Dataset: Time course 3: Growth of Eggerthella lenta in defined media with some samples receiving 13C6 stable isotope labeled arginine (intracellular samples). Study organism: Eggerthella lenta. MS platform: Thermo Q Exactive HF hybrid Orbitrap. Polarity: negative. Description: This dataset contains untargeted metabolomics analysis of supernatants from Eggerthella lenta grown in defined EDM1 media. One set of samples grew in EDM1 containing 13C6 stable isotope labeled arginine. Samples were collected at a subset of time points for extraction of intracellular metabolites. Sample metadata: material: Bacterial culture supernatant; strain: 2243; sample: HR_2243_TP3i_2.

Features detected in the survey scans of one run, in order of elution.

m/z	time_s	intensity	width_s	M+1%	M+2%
192.911	345	2.4e4	22	-	-
91.007	345	2.2e4	10	-	-
146.972	345	2.0e4	25	-	-
236.901	345	1.9e4	60	-	-
187.871	345	1.8e4	23	-	-
190.978	345	1.8e4	19	-	-
214.939	345	1.5e4	37	-	-
118.051	346	1.7e5	18	-	-
140.986	346	7.2e4	6	-	-
91.019	346	4.8e4	10	-	-
288.089	346	3.2e4	4	-	-
187.906	346	2.8e4	8	-	-
113.008	346	2.1e4	10	-	-
212.129	346	2.0e4	8	-	-
91.000	346	1.7e4	6	-	-
96.009	346	1.5e4	57	-	-
116.072	347	1.3e5	74	9	-
112.964	348	2.2e4	14	-	-
150.056	348	1.7e4	4	-	-
116.996	348	1.5e4	20	-	-
179.959	351	2.2e4	5	-	-
273.128	352	1.6e5	10	12	6
94.981	352	1.3e5	5	-	-
146.028	353	2.4e4	11	-	-
160.881	353	1.6e4	19	-	-
140.986	354	8.0e4	8	-	-
91.020	354	5.7e4	34	-	-
165.023	356	1.0e5	77	-	-
146.933	356	1.7e4	20	-	-
118.051	357	1.9e5	8	-	-
116.929	357	1.8e5	10	-	-
130.051	357	1.5e5	19	-	-
89.025	357	1.4e5	11	-	-
90.988	357	4.8e4	9	-	-
102.957	357	3.5e4	31	-	-
162.803	357	1.6e4	10	-	-
148.044	357	4.5e4	105	-	-
283.083	357	1.6e4	3	-	-
191.929	360	1.9e4	22	-	-
190.978	360	1.5e4	13	-	-
264.948	360	2.5e4	87	-	-
240.911	361	6.8e4	114	-	-
90.987	361	2.6e4	5	-	-
160.879	361	2.2e4	14	-	-
91.000	361	1.9e4	14	-	-
187.910	362	3.3e4	31	-	-
99.009	362	3.0e4	90	-	-
188.862	363	7.0e4	95	-	-
116.929	364	1.7e5	3	-	-
111.020	364	1.6e5	30	-	-
240.162	364	2.0e4	7	-	-
156.030	364	1.7e4	37	-	-
187.815	365	3.7e4	9	-	-
112.964	365	1.9e4	5	-	-
140.986	365	8.1e4	24	-	-
357.881	366	1.7e4	12	-	-
174.956	367	2.6e4	83	-	-
160.880	367	2.3e4	6	-	-
63.993	367	1.8e4	103	-	-
185.866	368	1.9e5	83	-	-
128.878	368	7.7e4	61	-	-
163.840	368	4.0e4	28	-	-
145.862	368	2.6e4	67	-	-
162.876	368	2.2e4	4	-	-
146.969	368	2.1e4	36	-	-
212.129	368	1.8e4	10	-	-
91.019	369	4.4e4	4	-	-
170.997	369	1.1e5	5	-	-
315.834	369	6.1e4	39	-	-
61.979	369	4.9e4	6	-	-
317.831	369	4.4e4	31	-	-
160.805	369	2.6e4	10	-	-
162.801	369	2.6e4	13	-	-
212.019	369	2.2e4	7	-	-
190.880	369	1.6e4	28	-	-
130.051	370	1.3e5	3	-	-
160.881	370	1.9e4	3	-	-
129.976	371	8.6e4	64	-	-
119.947	371	6.9e4	30	-	-
267.074	371	3.7e4	4	21	-
214.146	371	2.2e4	3	-	-
244.072	371	2.0e4	3	-	-
200.023	371	1.7e4	33	-	-
118.051	372	1.7e5	8	-	-
254.036	372	2.9e4	3	-	-
119.017	372	2.1e4	61	-	-
124.984	372	2.2e5	4	-	-
184.032	372	1.2e5	3	-	-
279.058	372	6.7e4	3	-	-
157.013	372	6.5e4	3	-	-
280.061	372	5.5e4	3	-	-
185.036	372	5.4e4	3	-	-
175.981	372	4.5e4	5	-	-
306.077	372	4.4e4	3	-	-
252.039	372	4.0e4	3	-	-
307.080	372	3.8e4	3	-	-
253.042	372	3.5e4	3	-	-
129.994	372	3.2e4	3	-	-
173.004	372	3.2e4	41	-	-
158.017	372	3.1e4	3	-	-
80.975	372	3.1e4	5	-	-
97.965	372	2.9e4	3	-	-
235.030	372	2.5e4	3	-	-
61.997	373	3.3e4	3	-	-
273.891	375	2.1e4	22	-	-
91.020	375	5.6e4	6	-	-
90.987	375	2.7e4	7	-	-
122.976	375	2.4e4	43	-	-
142.982	375	2.0e4	33	-	-
113.008	375	2.0e4	35	-	-
285.204	376	6.2e4	3	-	-
219.078	377	1.5e4	10	-	-
162.877	378	3.0e4	10	-	-
259.113	379	1.8e4	7	-	-
162.800	380	3.3e4	8	-	-
105.989	380	8.0e4	15	-	-
91.009	380	1.7e4	4	-	-
112.964	380	1.6e4	21	-	-
187.812	381	3.5e4	5	-	-
187.906	381	3.3e4	5	-	-
398.795	381	2.9e4	40	-	-
187.853	381	2.3e4	16	-	-
118.051	382	1.6e5	11	-	-
130.051	382	1.4e5	14	-	-
241.899	382	1.1e5	20	-	-
182.897	382	8.1e4	86	-	-
212.885	382	6.1e4	21	-	-
122.894	382	3.4e4	20	-	-
196.894	382	2.2e4	37	-	-
394.891	382	2.2e4	14	-	-
129.976	383	7.4e4	13	-	-
376.813	383	5.0e4	85	-	-
160.805	383	3.6e4	9	-	-
378.810	383	2.1e4	41	-	-
462.806	383	1.6e4	21	-	-
272.883	383	1.5e4	20	-	-
187.858	383	5.7e4	5	-	-
189.854	383	2.5e4	4	-	-
289.886	383	1.5e4	15	-	-
138.907	387	3.4e4	53	-	-
331.933	387	2.8e4	43	-	-
104.954	387	2.1e4	27	-	-
386.842	387	1.2e5	106	-	-
138.860	387	4.8e4	105	-	-
170.884	387	3.3e4	20	-	-
126.881	388	1.6e5	42	-	-
258.916	388	9.7e4	90	-	-
335.891	388	9.3e4	31	-	-
140.986	388	6.1e4	24	-	-
90.988	388	5.6e4	18	-	-
408.824	388	5.0e4	60	33	-
187.815	388	4.7e4	12	-	-
91.020	388	4.7e4	3	-	-
160.806	388	4.3e4	10	-	-
243.899	388	3.9e4	18	-	-
321.904	388	3.3e4	21	-	-
189.811	388	2.8e4	6	-	-
265.878	388	2.7e4	21	-	-
172.958	388	2.2e4	26	-	-
212.020	388	2.0e4	17	-	-
404.847	388	1.7e4	12	-	-
132.840	388	1.6e4	9	-	-
192.911	388	1.6e4	17	-	-
180.973	388	1.5e4	36	-	-
130.051	389	1.3e5	7	-	-
326.904	389	4.4e4	42	-	-
385.874	389	3.0e4	35	-	-
164.957	389	1.8e4	9	-	-
472.834	389	1.8e4	36	-	-
178.904	389	1.8e4	41	-	-
191.863	389	1.6e4	9	-	-
208.935	390	1.7e4	24	-	-
180.900	391	2.3e5	92	-	-
215.881	391	2.4e4	20	-	-
136.910	393	1.1e5	102	-	-
102.957	393	5.2e4	34	-	-
245.895	393	1.8e4	19	-	-
128.878	394	1.6e5	17	-	-
325.863	394	9.4e4	21	-	-
119.947	394	8.4e4	19	-	-
162.831	394	3.8e4	10	-	-
168.876	394	3.7e4	11	-	-
359.878	394	2.8e4	4	-	-
186.865	394	2.8e4	21	-	-
279.857	394	2.6e4	15	-	-
318.831	394	1.7e4	3	-	-
89.025	395	1.7e5	33	-	-
221.903	395	1.3e5	11	-	-
162.877	395	1.2e5	7	-	-
154.928	395	1.0e5	2	-	-
165.837	395	8.8e4	7	-	-
96.922	395	8.5e4	4	-	-
223.900	395	6.0e4	4	-	-
129.019	395	4.9e4	12	-	-
109.030	395	4.5e4	21	-	-
131.035	395	2.8e4	5	-	-
133.051	395	2.2e4	38	-	-
111.020	395	1.8e5	49	-	-
159.845	395	1.1e5	3	-	-
199.794	395	1.1e5	4	-	-
